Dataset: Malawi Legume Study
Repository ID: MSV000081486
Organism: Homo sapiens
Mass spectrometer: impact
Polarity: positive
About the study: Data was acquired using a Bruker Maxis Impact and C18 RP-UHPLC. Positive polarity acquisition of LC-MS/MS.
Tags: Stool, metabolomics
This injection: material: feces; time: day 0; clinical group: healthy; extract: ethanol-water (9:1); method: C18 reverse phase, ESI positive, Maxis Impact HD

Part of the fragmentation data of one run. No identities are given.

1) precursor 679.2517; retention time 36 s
|Mass|height|
|:-:|:-:|
|365.1358|100|
|337.1028|64|
|366.1391|30|
|338.1046|18|
|365.0742|6|
|245.2429|6|
|622.0457|5|
|300.2361|4|
|185.1731|4|
|162.0580|4|
|368.1349|4|
|144.0655|4|
|339.1196|4|
|367.1497|4|
|361.0956|4|
|424.9135|4|
|562.8776|3|
|345.7124|3|

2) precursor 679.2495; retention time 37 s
|Mass|height|
|:-:|:-:|
|365.1326|100|
|337.1057|66|
|338.1053|19|
|366.1431|9|
|622.0256|6|
|367.1521|6|
|397.1499|4|
|323.8773|4|
|337.0546|4|
|339.1097|3|
|490.9178|3|
|558.1686|3|
|573.9522|3|
|621.4635|3|
|313.1989|3|
|387.9965|3|
|673.1376|3|
|214.1063|3|

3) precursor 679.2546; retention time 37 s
|Mass|height|
|:-:|:-:|
|365.1356|100|
|337.1038|60|
|366.1412|19|
|338.1019|11|
|514.9796|4|
|339.1185|4|
|367.1381|4|
|623.0446|4|
|299.0434|3|
|244.1115|3|
|368.0313|3|
|394.9585|3|
|429.8486|3|
|303.0747|3|
|489.5177|3|
|479.9318|3|
|215.1411|3|
|491.7978|3|

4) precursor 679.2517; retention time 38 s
|Mass|height|
|:-:|:-:|
|365.1359|100|
|337.1051|52|
|366.1388|18|
|338.1047|7|
|367.1391|6|
|365.0877|3|
|366.0964|3|
|359.0767|3|
|252.9466|3|
|248.9356|3|
|469.9701|3|
|556.9467|3|
|308.0853|2|
|622.0271|2|
|383.9366|2|
|465.6528|2|
|208.0159|2|
|357.0241|2|

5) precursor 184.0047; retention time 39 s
|Mass|height|
|:-:|:-:|
|184.0051|100|
|159.9655|21|
|113.9629|14|
|97.9686|10|
|130.0390|9|
|107.0229|3|
|102.0334|3|
|123.0807|3|
|165.0890|3|
|131.9762|3|
|179.9747|2|
|123.1182|2|
|105.0659|2|
|114.9622|2|
|117.0570|2|
|85.0641|2|
|161.0956|2|
|178.9871|2|

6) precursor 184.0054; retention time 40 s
|Mass|height|
|:-:|:-:|
|184.0054|100|
|130.0397|30|
|159.9672|24|
|141.9582|11|
|113.9612|8|
|180.0141|8|
|131.9740|6|
|165.9902|5|
|97.9674|5|
|165.0811|4|
|128.0252|4|
|147.0771|4|
|156.0696|4|
|97.9940|4|
|93.0473|4|
|156.1020|3|
|125.0586|3|
|140.0360|3|

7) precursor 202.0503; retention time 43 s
|Mass|height|
|:-:|:-:|
|122.0934|100|
|119.9721|25|
|123.0969|13|
|202.0466|13|
|140.1038|11|
|105.0686|4|
|132.1006|4|
|137.9873|4|
|197.0051|4|
|177.9754|3|
|184.0071|3|
|153.9474|3|
|165.0744|3|

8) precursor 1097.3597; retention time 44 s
|Mass|height|
|:-:|:-:|
|202.0504|100|
|381.1122|86|
|560.1741|66|
|220.0607|20|
|739.2361|19|
|561.1771|16|
|197.0943|14|
|382.1142|12|
|562.1718|11|
|383.1083|9|
|203.0533|8|
|740.2384|5|
|376.1559|5|
|204.0472|5|
|555.2203|5|
|122.0938|4|
|741.2329|3|
|301.1553|3|

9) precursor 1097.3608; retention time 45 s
|Mass|height|
|:-:|:-:|
|202.0505|100|
|381.1121|87|
|560.1742|74|
|739.2372|20|
|220.0608|18|
|561.1772|17|
|197.0952|17|
|382.1156|13|
|562.1714|10|
|383.1104|8|
|376.1579|7|
|203.0528|6|
|740.2397|6|
|646.6976|5|
|122.0941|5|
|741.2338|4|
|555.2186|4|
|204.0470|3|

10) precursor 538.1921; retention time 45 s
|Mass|height|
|:-:|:-:|
|83.0856|100|
|359.1303|65|
|180.0679|47|
|198.0797|14|
|360.1340|10|
|84.0891|8|
|361.1272|6|
|181.0727|5|
|277.0478|4|
|182.0666|2|
|199.0803|2|

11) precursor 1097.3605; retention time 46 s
|Mass|height|
|:-:|:-:|
|202.0506|100|
|381.1121|92|
|560.1740|78|
|739.2366|22|
|220.0609|19|
|561.1774|19|
|197.0949|16|
|382.1148|14|
|562.1719|12|
|383.1089|8|
|740.2387|7|
|376.1570|6|
|203.0530|6|
|555.2192|5|
|741.2327|5|
|646.6995|5|
|122.0944|5|
|204.0474|4|

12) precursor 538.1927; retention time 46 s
|Mass|height|
|:-:|:-:|
|83.0855|100|
|359.1302|62|
|180.0683|41|
|198.0782|14|
|360.1319|10|
|277.0508|6|
|361.1294|5|
|84.0898|5|
|182.0636|4|
|181.0694|3|
|359.0635|1|
|362.1288|1|

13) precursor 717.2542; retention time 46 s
|Mass|height|
|:-:|:-:|
|359.1301|100|
|83.0857|41|
|180.0680|27|
|360.1330|16|
|361.1269|8|
|198.0780|6|
|84.0891|4|
|181.0726|3|
|277.0519|2|
|538.1885|2|
|182.0665|1|
|180.0382|1|
|362.1316|1|

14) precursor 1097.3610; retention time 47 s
|Mass|height|
|:-:|:-:|
|560.1740|100|
|202.0503|85|
|381.1122|81|
|739.2362|30|
|561.1761|22|
|220.0605|16|
|562.1726|15|
|382.1143|13|
|197.0947|13|
|740.2400|9|
|383.1089|8|
|741.2332|7|
|376.1560|7|
|555.2183|6|
|203.0533|6|
|646.6985|6|
|204.0471|4|
|122.0937|4|

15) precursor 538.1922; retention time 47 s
|Mass|height|
|:-:|:-:|
|83.0858|100|
|359.1292|64|
|180.0680|61|
|198.0787|18|
|360.1297|10|
|277.0508|10|
|84.0884|7|
|361.1275|7|
|181.0716|5|
|199.0792|2|
|182.0640|2|
|341.1152|1|
|197.0953|1|
|262.1503|1|

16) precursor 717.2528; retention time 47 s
|Mass|height|
|:-:|:-:|
|359.1304|100|
|83.0858|40|
|180.0686|28|
|360.1320|17|
|361.1289|8|
|198.0784|7|
|84.0887|3|
|538.1945|3|
|181.0717|2|
|277.0513|2|
|182.0657|2|

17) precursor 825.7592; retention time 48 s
|Mass|height|
|:-:|:-:|
|557.1666|100|
|83.0860|54|
|512.0707|43|
|557.6701|37|
|558.1681|28|
|468.1383|23|
|346.0706|17|
|558.6653|16|
|477.1457|14|
|351.0223|13|
|350.0394|12|
|268.9402|10|
|387.1124|10|
|433.1010|9|
|250.9326|9|
|305.0332|9|
|594.1527|9|
|513.0728|9|

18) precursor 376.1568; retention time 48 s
|Mass|height|
|:-:|:-:|
|197.0962|100|
|149.0603|41|
|198.0971|18|
|100.1124|11|
|188.9801|10|
|150.0629|10|
|171.9601|9|
|199.0950|9|
|268.9402|7|
|286.9568|6|
|105.0348|5|
|250.9425|4|
|170.1227|4|
|83.0857|3|
|186.0702|3|
|315.1215|3|
|84.0906|3|
|230.0181|3|

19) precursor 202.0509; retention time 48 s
|Mass|height|
|:-:|:-:|
|122.0937|100|
|202.0486|29|
|140.1032|16|
|119.9732|11|
|123.0963|8|
|96.0608|4|
|105.0705|3|
|171.9619|3|
|137.9808|2|

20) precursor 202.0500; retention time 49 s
|Mass|height|
|:-:|:-:|
|122.0937|100|
|140.1038|25|
|202.0516|16|
|119.9720|12|
|123.1024|5|
|95.1041|3|
|123.0777|3|
|197.0135|2|
|123.0400|2|
|163.1192|2|
|122.0161|2|
|122.8971|2|

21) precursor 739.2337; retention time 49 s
|Mass|height|
|:-:|:-:|
|202.0502|100|
|381.1117|90|
|220.0603|26|
|382.1152|19|
|468.1378|14|
|122.0940|14|
|197.0946|12|
|560.1726|12|
|383.1098|9|
|83.0856|6|
|512.0757|6|
|204.0488|6|
|387.1058|5|
|350.0375|4|
|203.0518|4|
|268.9433|4|
|561.1863|4|
|469.1324|3|

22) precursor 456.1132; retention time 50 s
|Mass|height|
|:-:|:-:|
|433.0996|100|
|188.9862|49|
|351.0194|34|
|170.9722|32|
|135.9386|29|
|186.9457|27|
|268.9391|26|
|189.9679|26|
|250.9329|21|
|284.9080|17|
|152.9647|15|
|206.9977|13|
|434.0988|12|
|100.1123|12|
|435.1051|11|
|286.9553|11|
|315.0097|11|
|436.0918|10|

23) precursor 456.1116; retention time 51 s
|Mass|height|
|:-:|:-:|
|433.0999|100|
|188.9857|57|
|268.9404|44|
|186.9458|35|
|135.9374|34|
|153.9480|31|
|170.9736|25|
|284.9119|24|
|351.0137|24|
|152.9647|23|
|366.9920|18|
|456.1163|17|
|433.0457|16|
|352.0187|15|
|272.0484|14|
|286.9611|12|
|168.9322|12|
|286.9408|11|

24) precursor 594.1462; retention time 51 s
|Mass|height|
|:-:|:-:|
|594.1540|100|
|512.0656|66|
|268.9421|60|
|100.1121|48|
|351.0206|44|
|188.9861|36|
|170.9746|35|
|189.9688|32|
|250.9300|30|
|152.9632|24|
|153.9463|21|
|514.1832|21|
|369.0405|20|
|135.9402|18|
|449.2198|16|
|433.1029|14|
|240.0964|13|
|577.1318|13|

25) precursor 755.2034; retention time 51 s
|Mass|height|
|:-:|:-:|
|594.1478|100|
|268.9414|42|
|100.1112|29|
|433.1006|29|
|596.1550|25|
|351.0247|23|
|170.9728|23|
|188.9855|21|
|595.1501|17|
|152.9634|15|
|250.9312|11|
|286.9471|10|
|576.1395|10|
|232.9224|9|
|512.0698|9|
|432.1063|8|
|332.9999|8|
|189.9665|8|

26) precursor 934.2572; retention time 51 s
|Mass|height|
|:-:|:-:|
|594.1494|100|
|755.2057|61|
|268.9419|45|
|351.0201|41|
|433.0964|38|
|595.1492|28|
|250.9317|25|
|512.0654|23|
|756.2041|21|
|350.0370|19|
|100.1110|16|
|170.9745|15|
|514.1921|14|
|596.1519|13|
|773.2204|13|
|532.1979|10|
|576.1336|10|
|757.2020|9|

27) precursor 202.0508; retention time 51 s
|Mass|height|
|:-:|:-:|
|122.0933|100|
|202.0522|39|
|140.1026|18|
|119.9717|13|
|122.0681|3|
|120.9817|3|
|111.1034|3|
|179.0791|2|
|161.0140|2|
|181.1114|2|
|184.0957|2|
|95.0944|2|
|152.0249|2|
|183.1403|2|
|149.1188|2|
|197.0078|2|
|133.9902|2|
|123.0888|1|

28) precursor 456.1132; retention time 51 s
|Mass|height|
|:-:|:-:|
|433.1000|100|
|188.9850|53|
|284.9146|41|
|268.9400|33|
|152.9617|30|
|351.0204|28|
|189.9694|27|
|153.9480|25|
|434.0974|25|
|135.9386|22|
|270.9339|20|
|250.9322|20|
|171.9629|19|
|415.0818|17|
|186.9450|17|
|170.9756|16|
|272.0489|16|
|230.0072|12|

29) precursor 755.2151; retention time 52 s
|Mass|height|
|:-:|:-:|
|594.1496|100|
|268.9406|43|
|100.1121|38|
|351.0194|37|
|595.1542|32|
|152.9651|26|
|596.1537|26|
|433.0954|23|
|188.9851|20|
|170.9732|17|
|576.1362|16|
|350.0394|14|
|512.0679|13|
|250.9279|13|
|514.1900|11|
|397.0845|10|
|286.9516|9|
|434.1061|9|

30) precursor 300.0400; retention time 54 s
|Mass|height|
|:-:|:-:|
|272.0470|100|
|295.0624|64|
|290.0550|40|
|254.0364|38|
|296.0656|12|
|83.0824|12|
|292.0624|10|
|236.0226|10|
|171.9565|9|
|273.0482|9|
|290.0028|9|
|277.0529|9|
|153.9536|8|
|218.0278|7|
|272.8834|6|
|291.0569|6|
|271.9831|6|
|135.9370|6|

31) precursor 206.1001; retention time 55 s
|Mass|height|
|:-:|:-:|
|188.0699|100|
|146.0585|28|
|189.0771|9|
|144.0784|8|
|118.0654|8|
|170.0590|8|
|147.0632|6|
|206.0989|6|
|132.0775|6|
|143.0740|4|
|159.0928|3|
|130.0671|3|
|192.0975|3|
|117.0561|3|
|158.0767|2|
|132.0396|2|
|160.0782|2|
|190.0804|2|

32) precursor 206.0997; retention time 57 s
|Mass|height|
|:-:|:-:|
|188.0701|100|
|146.0602|30|
|189.0698|11|
|144.0789|10|
|118.0630|8|
|159.0933|7|
|142.0642|7|
|147.0625|7|
|132.0814|6|
|143.0687|5|
|105.0335|4|
|115.0510|3|
|170.0569|3|
|133.0860|3|
|188.0189|3|
|204.0581|2|
|173.0659|1|
|132.0475|1|

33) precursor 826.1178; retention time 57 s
|Mass|height|
|:-:|:-:|
|622.0269|100|
|623.0357|34|
|188.0694|33|
|644.0041|26|
|205.0992|24|
|621.9791|23|
|146.0584|15|
|804.1918|15|
|684.9980|14|
|391.9922|10|
|330.9090|10|
|81.0120|9|
|189.9603|9|
|382.1201|9|
|515.0084|9|
|435.9804|8|
|317.0413|8|
|352.1126|8|

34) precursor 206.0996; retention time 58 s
|Mass|height|
|:-:|:-:|
|188.0712|100|
|146.0589|44|
|189.0746|13|
|118.0630|11|
|144.0802|11|
|159.0921|11|
|132.0790|7|
|147.0623|5|
|170.0599|5|
|143.0744|4|
|117.0546|3|
|197.0145|3|
|117.0803|3|
|179.0039|3|
|190.0734|2|
|119.0651|2|
|83.9608|2|
|129.0516|2|

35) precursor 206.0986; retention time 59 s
|Mass|height|
|:-:|:-:|
|188.0696|100|
|146.0590|42|
|118.0658|24|
|144.0797|11|
|132.0794|9|
|143.0700|7|
|159.0932|6|
|189.0675|6|
|147.0628|6|
|142.0668|5|
|115.0542|4|
|189.0840|4|
|197.0150|3|
|170.0519|3|
|160.0915|3|
|191.9870|2|
|165.9831|2|
|105.0327|2|

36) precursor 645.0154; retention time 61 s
|Mass|height|
|:-:|:-:|
|645.0130|100|
|337.1086|74|
|149.0626|60|
|332.1502|44|
|340.0623|36|
|469.9007|32|
|472.7701|31|
|539.9807|29|
|375.0612|27|
|564.5770|26|
|383.3873|25|
|224.0298|25|
|547.5391|25|
|281.0871|24|
|339.9666|24|
|399.0681|24|
|518.9361|24|
|520.9865|24|

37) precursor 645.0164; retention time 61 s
|Mass|height|
|:-:|:-:|
|645.0131|100|
|149.0560|64|
|337.1072|35|
|641.5339|28|
|436.0294|27|
|541.0900|27|
|179.0020|25|
|638.4734|25|
|150.0640|24|
|290.0447|23|
|454.0195|22|
|637.2957|22|
|421.9065|21|
|466.1816|21|
|484.8203|20|
|553.4070|20|
|291.1598|19|
|582.0026|18|

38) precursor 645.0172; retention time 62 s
|Mass|height|
|:-:|:-:|
|337.1066|100|
|149.0605|83|
|645.0175|76|
|150.0641|45|
|315.1249|45|
|282.0865|37|
|287.0248|37|
|563.0742|36|
|601.1234|35|
|204.0937|32|
|513.3593|32|
|601.8621|30|
|467.9062|29|
|622.0298|28|
|641.5062|28|
|314.1516|27|
|526.5684|27|
|541.1575|27|

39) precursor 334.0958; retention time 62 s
|Mass|height|
|:-:|:-:|
|149.0594|100|
|150.0643|13|
|105.0339|5|
|334.0972|3|
|123.0583|2|
|150.0348|2|
|215.0241|2|
|155.0818|1|
|95.0467|1|
|303.1482|1|
|327.0204|1|
|194.0765|1|
|246.0146|1|
|234.9726|1|
|208.9709|1|
|263.0074|1|
|332.0729|1|
|214.9981|1|

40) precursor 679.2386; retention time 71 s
|Mass|height|
|:-:|:-:|
|365.1354|100|
|337.1010|33|
|366.1369|21|
|579.4845|4|
|338.1079|4|
|149.0602|3|
|539.8928|3|
|265.0210|2|
|622.0184|2|
|202.8953|2|
|363.3970|2|
|420.9767|2|
|550.1487|2|
|569.5220|2|
|337.2371|2|
|545.4098|2|
|339.1133|2|
|475.0811|2|

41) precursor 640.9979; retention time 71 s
|Mass|height|
|:-:|:-:|
|290.8226|100|
|295.0509|85|
|502.2382|85|
|260.9406|80|
|355.1022|80|
|602.0311|77|
|104.1080|75|
|528.7667|75|
|393.0713|73|
|320.3463|70|
|618.9766|70|
|294.8516|68|
|365.1572|68|
|449.3278|68|
|637.9518|63|
|639.1599|63|
|537.0937|60|
|575.8914|58|

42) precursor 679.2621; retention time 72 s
|Mass|height|
|:-:|:-:|
|365.1362|100|
|337.1049|52|
|366.1405|24|
|338.1140|15|
|328.7023|6|
|256.9769|6|
|367.1463|5|
|521.9426|5|
|219.0204|5|
|352.9076|4|
|187.0477|4|
|367.0784|4|
|640.3968|4|
|200.0829|4|
|581.2314|4|
|375.2372|3|
|456.9408|3|
|476.8130|3|

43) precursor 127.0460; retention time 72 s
|Mass|height|
|:-:|:-:|
|84.9546|100|
|88.0228|67|
|93.0206|65|
|80.0510|57|
|102.9709|37|

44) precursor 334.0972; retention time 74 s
|Mass|height|
|:-:|:-:|
|149.0592|100|
|150.0637|21|
|105.0349|9|
|334.0967|3|
|106.0350|2|
|150.0429|2|
|143.0199|2|
|136.9386|2|
|326.0788|2|
|206.9831|2|
|281.0831|2|
|191.0384|2|
|234.9615|2|
|277.0359|2|
|193.0957|1|
|111.1139|1|
|105.0160|1|
|270.0846|1|

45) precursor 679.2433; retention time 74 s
|Mass|height|
|:-:|:-:|
|365.1350|100|
|337.1054|33|
|366.1379|24|
|338.1040|11|
|365.0728|7|
|367.1434|4|
|537.8074|3|
|564.4882|3|
|260.9414|3|
|339.1158|3|
|534.9216|3|
|426.0318|2|
|195.0405|2|
|234.0315|2|
|391.0096|2|
|526.9440|2|
|231.0147|2|
|548.0372|2|

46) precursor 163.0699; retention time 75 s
|Mass|height|
|:-:|:-:|
|105.0332|100|
|151.0379|23|
|148.0623|21|
|145.0852|20|
|139.9832|19|
|132.0344|17|
|112.8561|16|
|144.9955|16|
|140.0318|15|
|79.0526|13|
|106.0359|10|
|144.0712|10|
|98.9836|10|
|122.0194|8|

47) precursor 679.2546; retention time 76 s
|Mass|height|
|:-:|:-:|
|365.1366|100|
|337.1025|66|
|338.1060|17|
|366.1363|16|
|365.0841|5|
|634.9129|5|
|582.1243|3|
|272.0167|3|
|575.6285|3|
|376.0742|3|
|622.0658|3|
|173.0439|3|
|212.9556|3|
|388.1058|3|
|610.8959|3|
|354.6874|3|
|365.7961|3|
|340.1101|3|

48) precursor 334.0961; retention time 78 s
|Mass|height|
|:-:|:-:|
|149.0598|100|
|150.0633|14|
|105.0334|5|
|178.0453|2|
|244.8810|2|
|112.0858|2|
|195.0447|2|
|107.0415|2|
|291.9529|1|
|102.0897|1|
|268.8602|1|
|270.1360|1|
|125.0963|1|
|332.1687|1|
|273.9983|1|
|283.0310|1|
|106.0341|1|
|89.0598|1|

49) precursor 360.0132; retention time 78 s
|Mass|height|
|:-:|:-:|
|163.0736|100|
|105.0325|32|
|164.0793|25|
|163.0509|13|
|77.0357|8|
|213.0476|8|
|250.9985|8|
|333.2211|8|
|167.9953|8|
|247.0037|8|
|274.9113|8|
|191.0151|7|
|221.1259|6|
|272.1138|6|
|294.0569|6|
|337.9653|6|
|110.9773|6|
|190.1708|6|

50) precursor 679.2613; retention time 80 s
|Mass|height|
|:-:|:-:|
|365.1359|100|
|337.1042|70|
|366.1401|47|
|338.1068|8|
|337.0639|5|
|407.0515|4|
|444.2021|4|
|467.5016|4|
|233.0312|4|
|467.8863|4|
|338.8248|3|
|562.9875|3|
|338.0445|3|
|558.9564|3|
|198.0855|3|
|333.9499|3|
|591.1557|3|
|214.9646|3|

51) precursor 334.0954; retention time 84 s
|Mass|height|
|:-:|:-:|
|149.0595|100|
|150.0620|22|
|105.0344|8|
|334.0994|2|
|206.1123|2|
|146.0551|1|
|291.2782|1|
|315.1116|1|
|202.8728|1|
|267.0675|1|
|273.0710|1|
|107.0436|1|
|287.7207|1|
|192.9265|1|
|197.0073|1|
|88.0430|1|
|246.7756|1|
|304.0291|1|

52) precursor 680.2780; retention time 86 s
|Mass|height|
|:-:|:-:|
|365.1376|100|
|337.1039|61|
|366.1382|43|
|338.1086|18|
|367.1411|8|
|622.0182|6|
|365.0578|5|
|526.2924|5|
|243.1041|4|
|344.8625|3|
|420.0311|3|
|522.9229|3|
|308.8581|3|
|478.7786|3|
|621.8820|3|
|312.8494|2|
|532.0433|2|
|561.9835|2|

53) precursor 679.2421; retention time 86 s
|Mass|height|
|:-:|:-:|
|365.1366|100|
|337.1057|86|
|366.1354|37|
|338.1010|25|
|622.0260|9|
|365.0692|9|
|409.0618|7|
|337.0656|7|
|351.9879|7|
|339.1100|6|
|434.9069|6|
|335.0993|5|
|513.4871|5|
|226.0700|5|
|307.9576|5|
|401.9375|5|
|209.0904|5|
|483.1736|5|

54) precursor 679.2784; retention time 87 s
|Mass|height|
|:-:|:-:|
|365.1346|100|
|337.1037|35|
|366.1437|19|
|338.1070|13|
|367.1400|4|
|337.0397|3|
|470.4608|3|
|531.0355|3|
|557.9814|3|
|346.9296|3|
|611.5788|3|
|216.0177|3|
|429.2909|3|
|366.0783|3|
|490.9061|3|
|343.1535|2|
|330.0081|2|
|375.9391|2|

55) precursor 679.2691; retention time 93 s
|Mass|height|
|:-:|:-:|
|365.1364|100|
|337.1029|35|
|366.1370|16|
|338.1076|14|
|469.0192|5|
|236.0222|3|
|523.6185|3|
|251.7277|3|
|339.1128|3|
|367.1324|3|
|337.1937|2|
|475.0386|2|
|336.8516|2|
|518.9587|2|
|420.1219|2|
|531.5128|2|
|268.9226|2|
|512.0057|2|

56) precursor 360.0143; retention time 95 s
|Mass|height|
|:-:|:-:|
|163.0758|100|
|105.0335|26|
|164.0816|22|
|316.0409|12|
|151.0665|10|
|287.0156|10|
|107.0307|9|
|149.0557|9|
|163.0522|9|
|192.0358|9|
|209.0797|9|
|337.1959|9|
|301.0608|9|
|338.6718|8|
|171.0548|8|
|179.0707|8|
|335.9923|8|
|160.9882|7|

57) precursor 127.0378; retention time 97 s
|Mass|height|
|:-:|:-:|
|127.0381|100|
|84.9599|40|
|102.9701|5|
|114.0310|5|
|108.0340|4|
|111.0313|3|
|110.0558|3|
|85.0267|3|
|109.0223|2|
|105.0030|2|

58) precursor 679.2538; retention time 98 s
|Mass|height|
|:-:|:-:|
|365.1366|100|
|337.1054|71|
|366.1461|18|
|338.1077|13|
|164.1485|9|
|339.1124|7|
|337.0618|6|
|337.2137|4|
|622.0290|4|
|276.9163|3|
|622.9863|3|
|301.0452|3|
|199.1037|3|
|447.9851|3|
|240.9716|3|
|325.9712|3|
|517.0948|3|
|533.1288|3|

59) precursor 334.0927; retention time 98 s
|Mass|height|
|:-:|:-:|
|149.0596|100|
|105.0340|14|
|150.0619|13|
|334.0940|3|
|151.0830|3|
|215.0224|3|
|134.0767|2|
|265.0912|2|
|330.3436|2|
|106.0372|2|
|229.9453|2|
|230.8908|2|
|233.9819|2|
|274.0144|2|
|266.8745|2|
|205.0930|2|
|282.0225|2|
|146.0551|2|

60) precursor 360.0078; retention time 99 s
|Mass|height|
|:-:|:-:|
|163.0748|100|
|105.0326|24|
|181.0819|12|
|271.9982|10|
|266.9713|9|
|264.9471|8|
|281.0341|8|
|301.2035|7|
|247.0628|7|
|305.9129|7|
|127.0893|6|
|310.1251|6|
|334.9242|6|
|239.0798|6|
|322.1279|6|
|154.9705|6|
|330.9742|5|
|338.9700|5|

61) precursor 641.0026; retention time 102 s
|Mass|height|
|:-:|:-:|
|640.9990|100|
|298.9626|58|
|340.9599|52|
|522.8544|48|
|361.1516|45|
|316.8512|44|
|337.0986|42|
|338.1164|42|
|391.9452|42|
|619.9592|39|
|129.0527|38|
|216.9989|38|
|301.8649|38|
|428.1407|38|
|438.5079|38|
|240.9236|37|
|366.4072|35|
|452.9324|34|

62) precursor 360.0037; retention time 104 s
|Mass|height|
|:-:|:-:|
|163.0729|100|
|164.0811|15|
|351.0019|7|
|157.0269|7|
|160.9807|6|
|269.0323|6|
|236.0418|6|
|335.0034|6|
|215.0230|6|
|298.1525|5|
|217.0627|5|
|307.8910|5|
|325.1221|5|
|97.0663|5|
|106.0307|4|
|300.0879|4|
|156.9933|4|
|239.0575|4|

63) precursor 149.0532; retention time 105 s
|Mass|height|
|:-:|:-:|
|105.0337|100|
|77.0367|10|
|106.0375|9|
|121.0628|8|
|104.9981|6|
|134.0584|6|
|139.9730|6|
|81.0322|5|
|133.0341|4|

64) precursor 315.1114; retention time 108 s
|Mass|height|
|:-:|:-:|
|149.0592|100|
|150.0618|12|
|105.0332|11|
|151.0662|2|

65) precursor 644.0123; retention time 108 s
|Mass|height|
|:-:|:-:|
|644.0093|100|
|149.0595|32|
|315.1232|13|
|582.0135|12|
|337.0909|11|
|641.5156|10|
|283.1559|10|
|365.1470|10|
|545.1121|10|
|511.9703|9|
|533.0865|9|
|334.1058|9|
|633.5002|9|
|330.0905|8|
|460.8621|8|
|602.0218|8|
|612.8469|8|
|634.5032|8|

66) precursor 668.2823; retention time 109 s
|Mass|height|
|:-:|:-:|
|622.0276|100|
|522.2207|44|
|188.0719|37|
|319.1417|29|
|126.0537|25|
|204.0859|19|
|302.1185|19|
|623.0369|19|
|666.0469|16|
|337.1013|16|
|159.0906|14|
|320.1437|13|
|212.9147|12|
|110.0740|11|
|582.0184|11|
|287.9476|11|
|233.0852|11|
|149.0618|9|

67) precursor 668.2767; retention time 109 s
|Mass|height|
|:-:|:-:|
|622.0315|100|
|668.2819|32|
|319.1383|29|
|523.2302|27|
|204.0850|20|
|337.0948|20|
|623.0392|19|
|353.0679|17|
|522.2177|15|
|302.1126|14|
|320.1397|13|
|624.0261|13|
|350.1471|11|
|130.0636|11|
|548.7479|11|
|428.6961|10|
|387.0271|10|
|455.9764|10|

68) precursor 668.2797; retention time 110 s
|Mass|height|
|:-:|:-:|
|622.0294|100|
|522.2187|57|
|668.2776|27|
|188.0693|21|
|302.1154|18|
|337.1019|14|
|320.1506|12|
|189.0784|11|
|319.1454|11|
|285.0864|10|
|451.5397|10|
|144.0593|9|
|413.9775|9|
|204.0991|9|
|186.9916|9|
|168.0666|8|
|501.9048|8|
|549.9704|8|

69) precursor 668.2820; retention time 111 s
|Mass|height|
|:-:|:-:|
|622.0276|100|
|522.2288|36|
|668.2733|31|
|302.1148|27|
|319.1456|23|
|353.0733|22|
|623.0314|21|
|523.2173|18|
|351.1253|16|
|205.0905|16|
|269.9327|12|
|650.0055|12|
|126.0529|11|
|366.1560|11|
|411.9786|11|
|337.0734|10|
|353.6558|10|
|123.9965|9|

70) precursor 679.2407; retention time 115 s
|Mass|height|
|:-:|:-:|
|365.1349|100|
|337.1052|69|
|366.1389|20|
|338.1069|7|
|367.1445|4|
|366.0872|4|
|337.0666|4|
|492.9309|4|
|622.0339|3|
|285.0792|3|
|207.1328|3|
|565.9487|3|
|368.1489|3|
|369.0957|3|
|482.7629|3|
|162.0740|3|
|427.1077|2|
|536.9161|2|

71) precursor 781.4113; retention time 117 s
|Mass|height|
|:-:|:-:|
|781.4066|100|
|355.2004|38|
|187.1069|37|
|367.2007|22|
|385.2110|20|
|553.2962|13|
|471.6696|12|
|384.9403|12|
|200.1052|10|
|331.6976|9|
|420.1424|9|
|428.3294|9|
|452.2022|9|
|544.0020|9|
|554.2565|9|
|77.0400|9|
|204.0837|9|
|229.1189|9|

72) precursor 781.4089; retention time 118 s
|Mass|height|
|:-:|:-:|
|781.4081|100|
|553.2921|35|
|367.1966|32|
|187.1085|29|
|199.1024|15|
|554.2971|14|
|356.2021|12|
|270.1315|9|
|750.2075|9|
|278.1562|9|
|467.2295|8|
|144.0661|8|
|171.1104|7|
|427.2376|7|
|671.2911|7|
|422.7544|7|
|188.1065|6|
|316.0820|6|

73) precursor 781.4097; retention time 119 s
|Mass|height|
|:-:|:-:|
|781.4083|100|
|187.1072|66|
|367.1960|26|
|355.2042|21|
|199.1061|18|
|553.2883|15|
|644.0193|11|
|141.1032|11|
|337.0963|10|
|540.0016|10|
|589.4783|10|
|171.1121|9|
|186.0813|9|
|201.1230|9|
|181.0946|9|
|655.0181|9|
|337.2198|8|
|430.0491|8|

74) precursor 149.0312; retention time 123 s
|Mass|height|
|:-:|:-:|
|105.0334|100|
|106.0338|9|
|83.0461|7|
|125.0036|6|
|131.9255|6|
|139.0284|6|
|140.9506|5|
|110.9746|5|
|142.9877|5|
|77.0377|4|
|122.0194|4|
